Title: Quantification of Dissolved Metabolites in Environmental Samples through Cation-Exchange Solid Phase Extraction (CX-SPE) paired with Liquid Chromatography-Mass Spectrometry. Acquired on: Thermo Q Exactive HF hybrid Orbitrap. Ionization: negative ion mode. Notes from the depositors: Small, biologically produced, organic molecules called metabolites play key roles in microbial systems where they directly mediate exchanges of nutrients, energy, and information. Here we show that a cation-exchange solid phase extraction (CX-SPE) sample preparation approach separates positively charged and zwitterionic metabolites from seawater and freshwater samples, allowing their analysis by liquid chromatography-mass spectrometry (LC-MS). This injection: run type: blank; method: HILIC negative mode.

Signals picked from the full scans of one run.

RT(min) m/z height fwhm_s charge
17.27 170.047 5.6e4 22 -
17.27 197.083 4.7e4 57 -
17.29 61.001 3.8e5 33 -
17.29 199.062 7.7e4 34 -
17.29 180.077 7.3e4 41 -
17.29 293.177 6.9e4 287 -
17.29 159.031 6.8e4 17 -
17.29 229.085 6.7e4 30 -
17.29 122.071 5.6e4 37 -
17.29 162.030 5.4e4 14 -
17.29 244.084 4.8e4 18 -
17.29 194.940 4.8e4 218 -
17.29 223.074 4.7e4 28 -
17.31 205.073 9.1e4 20 -
17.31 144.020 5.0e4 6 -
17.31 123.067 4.7e4 6 -
17.32 109.941 9.8e4 88 -
17.35 215.999 9.8e4 18 -
17.35 125.899 7.1e4 20 -
17.39 61.027 5.3e4 20 -
17.40 137.940 3.9e5 55 -
17.40 65.997 3.2e5 7 -
17.40 133.040 1.8e5 51 -
17.40 69.008 1.5e5 5 -
17.40 94.004 1.4e5 5 -
17.40 84.019 1.4e5 6 -
17.40 76.003 1.4e5 5 -
17.40 110.939 1.3e5 46 -
17.40 161.083 1.3e5 22 -
17.40 135.030 1.3e5 4 -
17.40 160.062 1.2e5 6 -
17.40 193.073 1.1e5 18 -
17.40 76.987 1.1e5 5 -
17.40 137.046 9.4e4 20 -
17.40 79.029 9.2e4 7 -
17.40 135.067 9.1e4 6 -
17.40 196.063 9.0e4 20 -
17.40 174.078 8.6e4 20 -
17.40 115.014 8.5e4 4 -
17.40 169.052 7.9e4 7 -
17.40 154.062 7.3e4 7 -
17.40 177.041 7.2e4 13 -
17.40 97.003 7.2e4 4 -
17.40 312.012 6.8e4 49 -
17.40 94.040 6.3e4 17 -
17.40 126.030 6.1e4 30 -
17.40 164.065 5.9e4 18 -
17.40 164.057 5.8e4 12 -
17.40 119.035 5.6e4 19 -
17.40 172.070 5.3e4 25 -
17.40 109.003 5.3e4 17 -
17.40 230.069 5.2e4 7 -
17.40 139.062 5.1e4 12 -
17.40 184.984 5.0e4 13 -
17.40 212.132 4.7e4 48 -
17.44 217.977 5.5e4 11 -
17.47 96.976 3.5e5 13 -
17.47 125.899 6.6e4 14 -
17.47 61.010 5.2e4 21 -
17.47 221.972 4.7e4 13 -
17.49 61.996 2.6e5 22 -
17.49 184.063 1.8e5 13 -
17.49 94.004 1.8e5 4 -
17.49 178.062 1.5e5 7 -
17.49 117.020 1.2e5 13 -
17.49 196.506 1.1e5 32 2
17.49 104.024 1.1e5 7 -
17.49 220.003 7.9e4 9 -
17.49 137.054 6.7e4 16 -
17.49 123.038 5.8e4 15 -
17.49 96.019 5.7e4 12 -
17.49 117.045 5.5e4 51 -
17.49 108.032 5.5e4 13 -
17.49 137.071 5.3e4 12 -
17.49 192.078 5.1e4 13 -
17.49 181.073 5.0e4 24 -
17.49 192.023 4.8e4 20 -
17.52 209.009 1.9e5 10 -
17.54 61.003 5.4e4 19 -
17.55 61.017 1.3e5 16 -
17.55 214.082 1.2e5 24 -
17.55 147.056 5.5e4 30 -
17.60 96.976 3.3e5 7 -
17.62 61.036 4.8e4 22 -
17.65 96.976 2.9e5 4 -
17.67 116.934 5.0e4 126 -
17.79 96.976 3.3e5 7 -
17.82 114.935 1.0e5 142 -
17.82 220.936 4.9e4 50 -
17.84 96.976 3.2e5 7 -
17.89 213.005 7.2e4 19 -
17.90 298.914 5.0e4 140 -
17.94 61.002 7.2e4 5 -
17.95 188.994 1.2e5 15 -
17.95 214.082 1.2e5 5 -
17.97 191.000 6.0e4 12 -
17.97 232.084 5.3e4 29 -
17.99 174.996 6.1e4 8 -
18.00 206.047 7.3e4 213 -
18.08 61.017 9.4e4 7 -
18.12 61.027 5.9e4 31 -
18.17 61.017 1.1e5 5 -
18.20 96.976 3.2e5 20 -
18.22 119.035 5.0e4 16 -
18.25 173.035 6.5e4 231 -
18.27 61.996 3.0e5 41 -
18.27 61.115 1.8e5 8 -
18.28 125.899 6.8e4 60 -
18.28 225.994 6.4e4 17 -
18.28 188.490 4.6e4 21 -
18.30 96.976 3.1e5 21 -
18.32 210.989 1.1e5 17 2
18.33 220.936 4.8e4 80 -
18.37 156.041 4.8e4 10 -
18.38 126.934 4.9e4 19 -
18.42 116.928 2.7e5 4 -
18.43 141.001 8.4e4 162 -
18.43 360.889 5.1e4 80 -
18.52 196.976 3.0e5 11 -
18.52 116.928 2.9e5 30 -
18.55 94.004 1.1e5 7 -
18.58 114.935 8.4e4 19 -
18.60 61.002 7.7e4 8 -
18.71 129.055 8.0e4 323 -
18.71 61.027 4.9e4 33 -
18.73 98.024 3.9e5 237 -
18.73 96.976 3.4e5 14 -
18.73 101.060 3.1e5 461 1
18.75 66.009 3.8e5 6 -
18.75 94.004 1.2e5 6 -
18.75 117.020 9.9e4 15 -
18.81 114.935 7.7e4 7 -
18.86 114.935 8.1e4 21 -
18.88 211.997 1.6e5 16 2
18.88 125.899 6.3e4 36 -
18.88 240.089 4.8e4 9 -
18.91 174.954 7.7e4 210 -
18.91 144.020 5.2e4 24 -
18.91 201.089 5.0e4 29 -
18.93 61.036 5.4e4 34 -
18.95 190.002 9.0e4 34 -
18.95 126.934 4.8e4 34 -
18.96 96.976 2.9e5 4 -
18.96 227.002 7.8e4 13 -
18.98 270.992 2.5e5 10 1
18.98 112.996 1.5e5 11 -
19.01 94.004 1.2e5 8 -
19.01 129.091 9.5e4 385 -
19.01 154.062 8.8e4 11 -
19.05 96.976 3.4e5 10 -
19.08 225.999 6.0e4 9 -
19.08 218.105 4.9e4 41 -
19.13 116.928 2.3e5 153 -
19.21 61.017 1.4e5 5 -
19.21 167.997 5.8e4 15 -
19.25 114.935 6.6e4 5 -
19.26 205.997 2.4e5 15 2
19.33 76.987 9.7e4 10 -
19.33 61.002 7.0e4 14 -
19.35 61.027 5.0e4 21 -
19.45 61.017 1.1e5 6 -
19.48 114.935 6.4e4 6 -
19.50 223.997 5.3e4 21 -
19.53 61.998 5.5e4 17 -
19.56 114.935 7.6e4 5 -
19.56 121.984 6.3e4 10 -
19.56 99.989 6.0e4 11 -
19.61 244.977 2.1e5 12 -
19.63 96.976 3.4e5 38 -
19.63 119.024 2.4e5 47 -
19.63 191.999 7.7e4 14 -
19.66 61.115 1.8e5 34 -
19.71 143.071 5.5e4 122 -
19.73 214.082 1.2e5 19 -
19.73 212.131 4.6e4 8 -
19.76 321.945 6.4e4 19 -
19.76 61.003 6.0e4 7 -
19.78 168.492 6.8e4 10 -
19.78 199.074 6.2e4 30 -
19.78 163.051 4.6e4 17 -
19.78 258.100 4.6e4 14 -
19.79 140.046 1.4e5 42 -
19.79 454.950 5.3e4 16 -
19.79 170.047 5.1e4 8 -
19.81 181.986 1.1e5 13 -
19.81 432.969 7.7e4 12 -
19.81 132.867 7.3e4 25 -
19.81 180.996 7.2e4 16 -
19.83 61.996 2.7e5 182 -
19.83 215.980 6.1e4 12 -
19.83 61.027 5.4e4 14 -
19.83 61.036 5.4e4 27 -
19.84 205.987 3.4e5 17 2
19.84 168.492 1.0e5 6 -
19.84 79.956 7.1e4 22 -
19.84 288.959 6.2e4 18 -
19.86 167.988 2.5e5 18 -
19.86 182.994 2.4e5 16 2
19.86 410.986 6.9e4 17 -
19.86 341.941 5.8e4 20 -
